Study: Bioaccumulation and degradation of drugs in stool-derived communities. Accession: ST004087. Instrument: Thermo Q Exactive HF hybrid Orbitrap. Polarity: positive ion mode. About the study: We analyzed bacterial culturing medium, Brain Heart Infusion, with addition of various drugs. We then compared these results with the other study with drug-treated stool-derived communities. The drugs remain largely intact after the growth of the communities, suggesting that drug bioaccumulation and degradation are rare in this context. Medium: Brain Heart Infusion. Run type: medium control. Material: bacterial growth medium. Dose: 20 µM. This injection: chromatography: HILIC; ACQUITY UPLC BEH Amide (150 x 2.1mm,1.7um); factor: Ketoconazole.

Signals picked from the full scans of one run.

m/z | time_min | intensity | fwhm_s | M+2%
402.2348 | 2.55 | 7.1e5 | 4 | -
326.1691 | 2.55 | 6.1e5 | 6 | -
265.0595 | 2.55 | 4.1e5 | 2 | -
169.9858 | 2.55 | 4.0e5 | 2 | -
373.1592 | 2.55 | 3.7e5 | 4 | -
545.1837 | 2.55 | 3.5e5 | 2 | -
447.0341 | 2.55 | 3.5e5 | 2 | -
475.2226 | 2.56 | 2.4e6 | 4 | -
221.0955 | 2.56 | 2.2e6 | 3 | -
316.1368 | 2.56 | 2.0e6 | 5 | -
499.1777 | 2.56 | 1.8e6 | 3 | -
101.0601 | 2.56 | 1.8e6 | 4 | -
530.2335 | 2.56 | 1.6e6 | 3 | -
225.0346 | 2.56 | 1.6e6 | 2 | -
84.0812 | 2.56 | 1.5e6 | 4 | -
552.2155 | 2.56 | 9.1e5 | 2 | -
209.0922 | 2.56 | 8.8e5 | 4 | -
330.1402 | 2.56 | 8.5e5 | 3 | -
372.1767 | 2.56 | 7.7e5 | 3 | -
186.0875 | 2.56 | 7.6e5 | 3 | -
393.0258 | 2.56 | 7.3e5 | 2 | -
241.1548 | 2.56 | 7.2e5 | 3 | -
461.0134 | 2.56 | 7.2e5 | 2 | -
382.1953 | 2.56 | 7.1e5 | 2 | -
245.1498 | 2.56 | 6.9e5 | 5 | -
394.1587 | 2.56 | 6.8e5 | 3 | -
299.0592 | 2.56 | 6.8e5 | 2 | -
215.0404 | 2.56 | 6.5e5 | 3 | -
318.2024 | 2.56 | 6.3e5 | 4 | -
553.3345 | 2.56 | 6.3e5 | 4 | -
379.0466 | 2.56 | 5.6e5 | 2 | -
348.1596 | 2.56 | 5.6e5 | 2 | -
143.1180 | 2.56 | 5.6e5 | 4 | -
412.2638 | 2.56 | 5.2e5 | 3 | -
80.0499 | 2.56 | 4.6e5 | 4 | -
434.2456 | 2.56 | 4.6e5 | 4 | -
290.1090 | 2.56 | 4.3e5 | 3 | -
467.1750 | 2.56 | 4.1e5 | 4 | -
374.2289 | 2.56 | 4.0e5 | 3 | -
212.0918 | 2.56 | 3.7e5 | 4 | -
